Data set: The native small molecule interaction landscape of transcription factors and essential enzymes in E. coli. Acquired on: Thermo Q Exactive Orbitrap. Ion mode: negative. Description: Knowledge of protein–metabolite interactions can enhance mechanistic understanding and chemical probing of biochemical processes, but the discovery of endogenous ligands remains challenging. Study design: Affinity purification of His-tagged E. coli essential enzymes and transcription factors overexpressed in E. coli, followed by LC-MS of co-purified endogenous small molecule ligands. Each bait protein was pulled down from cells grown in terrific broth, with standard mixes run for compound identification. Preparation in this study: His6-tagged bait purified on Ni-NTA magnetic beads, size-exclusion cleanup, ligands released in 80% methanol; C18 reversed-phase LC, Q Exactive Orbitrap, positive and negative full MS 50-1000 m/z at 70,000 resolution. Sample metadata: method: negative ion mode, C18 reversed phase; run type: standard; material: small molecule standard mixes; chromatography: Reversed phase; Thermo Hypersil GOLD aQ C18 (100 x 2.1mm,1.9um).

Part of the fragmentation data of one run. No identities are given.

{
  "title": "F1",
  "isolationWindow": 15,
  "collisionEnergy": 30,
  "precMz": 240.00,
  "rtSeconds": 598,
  "mz": [57.0332, 59.0124, 79.9558, 87.0073, 97.0644, 99.0438, 102.9553, 104.9524, 112.9842, 118.9649, 132.9799, 146.9599, 150.9904, 164.9261, 171.1015, 174.9550, 181.0011, 208.9965, 209.9979, 210.9951, 233.1544, 239.0665],
  "intensity": [112, 92, 38, 320, 87, 58, 254, 94, 85, 170, 133, 999, 166, 43, 38, 826, 197, 244, 61, 54, 46, 53]
}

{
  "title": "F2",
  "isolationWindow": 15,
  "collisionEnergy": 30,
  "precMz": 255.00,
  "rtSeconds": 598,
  "mz": [57.0332, 59.0123, 87.0073, 112.9843, 255.1973, 255.2325],
  "intensity": [36, 32, 48, 136, 58, 999]
}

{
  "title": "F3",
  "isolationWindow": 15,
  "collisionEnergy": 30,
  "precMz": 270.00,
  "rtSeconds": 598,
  "mz": [57.0332, 59.0125, 61.9869, 71.0124, 73.0280, 87.0073, 96.9586, 97.0645, 102.9874, 104.9834, 120.9534, 121.0282, 127.1114, 130.9822, 132.9793, 134.0359, 158.9772, 265.1472, 266.1512, 269.0449, 269.2125, 269.2474],
  "intensity": [211, 207, 196, 82, 139, 324, 999, 162, 174, 84, 77, 145, 199, 393, 190, 396, 284, 587, 126, 143, 224, 237]
}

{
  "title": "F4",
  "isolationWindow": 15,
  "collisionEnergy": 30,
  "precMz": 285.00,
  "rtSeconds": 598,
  "mz": [96.9587, 130.9823, 132.9794, 146.9601, 158.9774, 174.9548, 194.9802, 224.9840, 252.9793, 254.9775, 280.9739, 281.2477, 283.2638, 284.2671, 285.0404],
  "intensity": [32, 81, 42, 103, 39, 84, 52, 57, 91, 31, 39, 87, 999, 202, 34]
}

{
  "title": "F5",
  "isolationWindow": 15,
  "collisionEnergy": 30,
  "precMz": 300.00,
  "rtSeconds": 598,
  "mz": [57.0331, 87.0074, 92.9266, 96.9586, 102.9554, 102.9874, 108.0202, 112.9842, 118.9646, 130.9823, 132.9800, 146.9599, 158.9773, 164.9258, 174.9548, 181.0015, 183.0111, 208.9971, 236.9917, 297.1530, 297.2437, 298.1559],
  "intensity": [164, 205, 145, 245, 830, 149, 263, 373, 180, 475, 283, 999, 405, 189, 526, 142, 552, 279, 202, 813, 377, 187]
}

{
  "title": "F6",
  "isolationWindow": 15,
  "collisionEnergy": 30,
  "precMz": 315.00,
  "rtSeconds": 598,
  "mz": [57.0332, 59.0123, 61.9868, 73.0279, 79.9558, 87.0074, 95.0487, 96.9585, 97.0643, 99.0438, 104.9524, 112.9843, 118.9646, 146.9599, 174.9548, 183.0109, 184.0169, 185.0067, 197.0269, 311.1684, 312.1723, 313.1675],
  "intensity": [104, 62, 36, 40, 33, 98, 43, 44, 43, 123, 37, 536, 43, 337, 262, 625, 95, 36, 39, 999, 204, 71]
}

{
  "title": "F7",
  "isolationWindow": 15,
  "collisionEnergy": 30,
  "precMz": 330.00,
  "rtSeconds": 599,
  "mz": [57.0331, 59.0123, 61.9868, 68.9943, 73.0278, 79.9557, 87.0074, 95.0486, 96.9585, 97.0644, 113.0593, 115.9193, 132.9783, 166.9926, 183.0110, 184.0170, 197.0265, 255.2314, 325.1838, 326.1867, 327.1820],
  "intensity": [76, 46, 72, 674, 35, 33, 106, 38, 47, 61, 47, 36, 34, 325, 607, 95, 32, 34, 999, 236, 52]
}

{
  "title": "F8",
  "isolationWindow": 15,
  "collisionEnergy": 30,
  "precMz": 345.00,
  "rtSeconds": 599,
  "mz": [57.0332, 59.0125, 87.0073, 96.9587, 97.0644, 99.0438, 102.9875, 113.0595, 130.9821, 132.9803, 148.9481, 180.9654, 183.0110, 184.0159, 194.9804, 197.0272, 283.2643, 339.1994, 339.2895, 339.3245, 340.2028, 341.1991],
  "intensity": [173, 126, 225, 67, 93, 69, 76, 68, 221, 104, 69, 87, 795, 110, 64, 59, 161, 999, 114, 74, 284, 92]
}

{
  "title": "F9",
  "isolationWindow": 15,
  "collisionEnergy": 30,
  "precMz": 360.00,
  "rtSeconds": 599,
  "mz": [57.0331, 59.0123, 73.0281, 87.0073, 92.9265, 96.9585, 97.0644, 102.9554, 102.9872, 130.9823, 131.9835, 132.9804, 136.9304, 146.9600, 158.9772, 160.9755, 174.9556, 180.9651, 194.9807, 222.9766, 226.9642, 297.1530],
  "intensity": [276, 139, 126, 232, 119, 115, 176, 153, 129, 999, 169, 368, 115, 607, 965, 453, 183, 155, 378, 196, 172, 119]
}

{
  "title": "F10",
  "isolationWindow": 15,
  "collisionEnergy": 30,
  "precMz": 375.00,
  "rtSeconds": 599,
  "mz": [57.0331, 61.9869, 87.0074, 91.7618, 97.0645, 99.0438, 102.9555, 104.9523, 112.9841, 118.9650, 136.9311, 146.9599, 164.9265, 166.9244, 174.9551, 180.9658, 181.0018, 194.9810, 208.9967, 236.9923, 242.9440, 311.1693],
  "intensity": [156, 78, 173, 65, 74, 82, 225, 61, 121, 94, 60, 931, 95, 57, 999, 71, 121, 103, 200, 80, 87, 252]
}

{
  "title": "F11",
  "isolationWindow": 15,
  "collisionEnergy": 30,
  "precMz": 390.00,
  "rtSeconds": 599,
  "mz": [57.0332, 59.0124, 61.9870, 73.0280, 83.0488, 87.0073, 95.0488, 96.9586, 97.0643, 99.0440, 112.9843, 113.0592, 115.9193, 130.9821, 143.0698, 146.9599, 181.0010, 208.9970, 325.1841, 326.1882, 341.2549, 369.2475],
  "intensity": [418, 273, 152, 135, 116, 414, 133, 148, 284, 215, 999, 148, 163, 148, 139, 115, 146, 274, 670, 173, 144, 147]
}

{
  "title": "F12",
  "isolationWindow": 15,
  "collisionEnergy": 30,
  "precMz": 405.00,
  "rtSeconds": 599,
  "mz": [57.0331, 59.0124, 61.9871, 71.0124, 73.0281, 87.0074, 95.0488, 96.3325, 97.0646, 99.0435, 102.9871, 113.0594, 130.9825, 132.9788, 146.9599, 158.9775, 164.9268, 174.9557, 216.9819, 240.9689, 339.2001, 377.0512],
  "intensity": [701, 527, 256, 232, 290, 999, 290, 180, 358, 320, 226, 262, 732, 301, 297, 375, 181, 195, 187, 193, 755, 217]
}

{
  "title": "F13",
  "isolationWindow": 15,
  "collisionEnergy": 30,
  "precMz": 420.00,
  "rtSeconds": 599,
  "mz": [57.0332, 59.0124, 83.0490, 87.0073, 97.0644, 99.0436, 102.9555, 112.9843, 113.0594, 130.9824, 132.9807, 143.0715, 146.9600, 148.9563, 158.9779, 164.9258, 174.9547, 180.9648, 194.9806, 222.9767, 276.9200, 387.2761],
  "intensity": [671, 384, 211, 532, 360, 219, 207, 417, 265, 449, 260, 188, 999, 202, 390, 198, 764, 203, 893, 502, 167, 222]
}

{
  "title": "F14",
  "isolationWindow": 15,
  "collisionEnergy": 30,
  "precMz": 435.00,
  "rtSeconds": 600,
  "mz": [57.0331, 59.0124, 73.0280, 87.0073, 91.7618, 96.9587, 97.0646, 99.0436, 102.9553, 112.9843, 130.9825, 146.9599, 158.9777, 160.9755, 164.9260, 174.9549, 181.0013, 194.9804, 208.9966, 236.9927, 304.9147, 403.2697],
  "intensity": [279, 142, 131, 327, 143, 106, 335, 110, 320, 464, 283, 999, 205, 264, 330, 882, 198, 121, 500, 162, 136, 125]
}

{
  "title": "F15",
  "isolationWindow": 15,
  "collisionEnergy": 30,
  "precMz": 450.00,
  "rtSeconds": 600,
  "mz": [57.0332, 59.0124, 61.9869, 83.0488, 87.0074, 95.0490, 97.0645, 99.0437, 99.9243, 102.9555, 104.9526, 112.9842, 113.0595, 118.9650, 130.9826, 146.9598, 174.9550, 194.9814, 208.9981, 234.9437, 311.1697, 338.9551],
  "intensity": [299, 122, 133, 82, 276, 74, 196, 112, 80, 133, 88, 999, 127, 74, 81, 534, 918, 277, 80, 99, 94, 109]
}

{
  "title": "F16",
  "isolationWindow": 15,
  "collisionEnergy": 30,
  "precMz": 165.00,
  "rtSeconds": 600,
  "mz": [68.9943, 102.9873, 130.9823, 132.9799],
  "intensity": [999, 161, 167, 40]
}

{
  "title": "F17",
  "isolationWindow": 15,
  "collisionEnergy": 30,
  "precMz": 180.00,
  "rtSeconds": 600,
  "mz": [61.9869, 108.9949, 112.9842, 118.9649, 133.0281, 146.9599, 150.9532, 154.9460, 168.9618, 174.9549, 177.0182],
  "intensity": [31, 40, 104, 550, 34, 999, 33, 39, 134, 60, 105]
}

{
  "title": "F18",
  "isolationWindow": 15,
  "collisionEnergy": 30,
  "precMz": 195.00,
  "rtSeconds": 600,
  "mz": [57.0331, 59.0124, 61.9869, 73.0281, 87.0073, 108.9949, 115.9195, 123.0106, 125.0232, 125.0956, 129.0545, 152.9670, 153.0909, 154.9458, 155.1063, 166.9825, 168.9619, 169.9619, 177.9025, 182.9778, 186.9723, 191.1071],
  "intensity": [158, 83, 367, 62, 108, 107, 182, 185, 71, 77, 145, 364, 61, 226, 196, 191, 999, 73, 156, 251, 71, 106]
}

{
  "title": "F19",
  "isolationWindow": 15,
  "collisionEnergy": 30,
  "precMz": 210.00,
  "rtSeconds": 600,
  "mz": [57.0332, 59.0125, 93.0330, 120.9534, 144.0079, 151.0023, 168.9619, 169.9617, 170.9582, 171.1015, 177.9021, 178.9098, 182.9776, 183.9775, 184.9735, 186.9728, 196.9935, 197.9908, 200.9883, 204.0292, 207.0113, 207.1382],
  "intensity": [70, 52, 34, 51, 189, 44, 657, 83, 54, 41, 67, 34, 999, 116, 90, 41, 96, 254, 72, 68, 75, 38]
}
